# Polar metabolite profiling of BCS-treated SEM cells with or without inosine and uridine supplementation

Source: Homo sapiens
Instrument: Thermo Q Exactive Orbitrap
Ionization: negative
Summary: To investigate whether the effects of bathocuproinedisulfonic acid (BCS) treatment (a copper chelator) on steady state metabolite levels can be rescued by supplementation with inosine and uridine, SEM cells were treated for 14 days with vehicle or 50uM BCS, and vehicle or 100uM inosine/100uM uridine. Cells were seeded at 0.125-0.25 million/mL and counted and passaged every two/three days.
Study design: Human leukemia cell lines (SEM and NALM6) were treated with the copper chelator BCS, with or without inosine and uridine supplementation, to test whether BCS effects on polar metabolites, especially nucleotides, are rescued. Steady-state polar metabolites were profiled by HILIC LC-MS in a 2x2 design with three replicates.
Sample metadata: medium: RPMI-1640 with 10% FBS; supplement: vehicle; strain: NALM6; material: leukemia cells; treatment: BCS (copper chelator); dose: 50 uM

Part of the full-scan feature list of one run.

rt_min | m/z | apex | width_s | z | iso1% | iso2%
9.78 | 111.021 | 9.3e4 | 19 | - | - | -
9.78 | 203.021 | 8.5e4 | 16 | - | - | -
9.78 | 338.975 | 8.2e4 | 10 | - | - | -
9.80 | 361.022 | 1.5e6 | 14 | 1 | 12 | -
9.80 | 363.002 | 1.4e6 | 12 | 1 | 16 | 5
9.80 | 348.026 | 1.2e6 | 16 | - | - | -
9.80 | 441.069 | 3.3e5 | 33 | - | - | -
9.80 | 203.001 | 2.0e5 | 13 | - | - | -
9.80 | 137.029 | 1.8e5 | 13 | - | - | -
9.80 | 463.072 | 1.6e5 | 14 | - | - | -
9.80 | 463.053 | 1.4e5 | 15 | - | - | -
9.80 | 187.026 | 1.4e5 | 26 | - | - | -
9.80 | 315.017 | 1.4e5 | 12 | - | - | -
9.80 | 81.046 | 1.3e5 | 47 | - | - | -
9.80 | 175.036 | 1.3e5 | 30 | - | - | -
9.80 | 236.988 | 1.2e5 | 16 | - | - | -
9.80 | 278.998 | 9.2e4 | 19 | - | - | -
9.80 | 365.018 | 8.7e4 | 17 | - | - | -
9.82 | 289.033 | 6.6e5 | 19 | - | - | -
9.82 | 445.053 | 3.5e5 | 13 | - | - | -
9.82 | 304.036 | 1.7e5 | 9 | - | - | -
9.82 | 335.976 | 1.5e5 | 26 | - | - | -
9.82 | 133.056 | 1.5e5 | 14 | - | - | -
9.82 | 279.072 | 1.3e5 | 20 | - | - | -
9.82 | 381.981 | 1.3e5 | 33 | - | - | -
9.82 | 347.003 | 1.1e5 | 7 | - | - | -
9.82 | 513.090 | 1.1e5 | 29 | - | - | -
9.84 | 309.046 | 3.1e5 | 20 | - | - | -
9.84 | 273.073 | 2.8e5 | 15 | - | - | -
9.84 | 141.021 | 2.1e5 | 27 | - | - | -
9.84 | 379.965 | 1.6e5 | 27 | - | - | -
9.84 | 564.963 | 1.6e5 | 12 | - | - | -
9.84 | 580.956 | 1.4e5 | 26 | - | - | -
9.84 | 235.046 | 1.1e5 | 36 | - | - | -
9.84 | 132.032 | 9.0e4 | 21 | - | - | -
9.86 | 168.992 | 1.1e6 | 12 | - | - | -
9.86 | 578.960 | 1.0e6 | 28 | - | - | -
9.86 | 161.047 | 9.4e5 | 19 | - | - | -
9.86 | 481.064 | 2.5e5 | 17 | - | - | -
9.86 | 185.010 | 1.9e5 | 34 | - | - | -
9.86 | 509.059 | 1.6e5 | 24 | - | - | -
9.86 | 157.016 | 1.5e5 | 8 | - | - | -
9.86 | 243.062 | 1.1e5 | 9 | - | - | -
9.86 | 172.959 | 1.1e5 | 28 | - | - | -
9.86 | 185.113 | 9.8e4 | 19 | - | - | -
9.86 | 417.067 | 8.3e4 | 8 | - | - | -
9.86 | 274.003 | 8.0e4 | 9 | - | - | -
9.86 | 199.026 | 8.0e4 | 13 | - | - | -
9.88 | 365.036 | 1.4e6 | 12 | 1 | 14 | -
9.88 | 521.059 | 2.3e5 | 28 | - | - | -
9.88 | 359.007 | 2.2e5 | 8 | - | - | -
9.88 | 345.058 | 1.8e5 | 15 | - | - | -
9.88 | 373.022 | 1.8e5 | 13 | - | - | -
9.88 | 477.069 | 1.6e5 | 20 | - | - | -
9.88 | 239.078 | 1.5e5 | 13 | - | - | -
9.88 | 229.036 | 1.4e5 | 41 | - | - | -
9.88 | 85.004 | 1.2e5 | 20 | - | - | -
9.88 | 336.327 | 1.1e5 | 14 | - | - | -
9.88 | 404.028 | 1.1e5 | 8 | - | - | -
9.88 | 393.038 | 8.7e4 | 13 | - | - | -
9.88 | 124.042 | 6.6e4 | 7 | - | - | -
9.90 | 127.005 | 1.6e6 | 108 | - | - | -
9.90 | 303.036 | 6.9e5 | 16 | - | - | -
9.90 | 71.014 | 5.6e5 | 7 | - | - | -
9.90 | 379.068 | 4.1e5 | 20 | - | - | -
9.90 | 467.085 | 2.5e5 | 21 | - | - | -
9.90 | 507.043 | 1.5e5 | 8 | - | - | -
9.90 | 319.031 | 1.4e5 | 23 | - | - | -
9.90 | 201.039 | 1.4e5 | 9 | - | - | -
9.90 | 281.051 | 1.3e5 | 26 | - | - | -
9.90 | 391.089 | 1.0e5 | 13 | - | - | -
9.90 | 377.072 | 9.8e4 | 6 | - | - | -
9.90 | 171.140 | 8.5e4 | 7 | - | - | -
9.90 | 425.094 | 8.3e4 | 8 | - | - | -
9.90 | 555.065 | 6.9e4 | 8 | - | - | -
9.92 | 321.046 | 1.0e6 | 13 | 1 | 11 | -
9.92 | 88.988 | 7.0e5 | 16 | - | - | -
9.92 | 461.057 | 2.5e5 | 11 | 1 | 40 | -
9.92 | 295.885 | 2.1e5 | 31 | - | - | -
9.92 | 159.031 | 2.0e5 | 26 | - | - | -
9.92 | 388.021 | 1.4e5 | 12 | - | - | -
9.92 | 395.063 | 1.4e5 | 16 | - | - | -
9.92 | 130.089 | 1.3e5 | 36 | - | - | -
9.92 | 172.002 | 7.6e4 | 11 | - | - | -
9.92 | 164.036 | 6.3e4 | 6 | - | - | -
9.94 | 389.017 | 4.7e5 | 11 | - | - | -
9.94 | 537.053 | 4.5e5 | 11 | 1 | 18 | -
9.94 | 174.014 | 2.7e5 | 20 | - | - | -
9.94 | 427.042 | 2.2e5 | 7 | - | - | -
9.94 | 381.068 | 1.9e5 | 23 | - | - | -
9.94 | 219.176 | 1.4e5 | 9 | - | - | -
9.94 | 148.995 | 1.4e5 | 36 | - | - | -
9.94 | 157.088 | 9.1e4 | 9 | - | - | -
9.94 | 405.067 | 9.0e4 | 8 | - | - | -
9.94 | 538.073 | 8.4e4 | 9 | - | - | -
9.96 | 323.062 | 1.2e6 | 38 | - | - | -
9.96 | 326.974 | 1.8e5 | 11 | - | - | -
9.96 | 442.087 | 1.8e5 | 15 | - | - | -
9.96 | 409.032 | 1.7e5 | 7 | - | - | -
9.96 | 156.031 | 8.8e4 | 6 | - | - | -
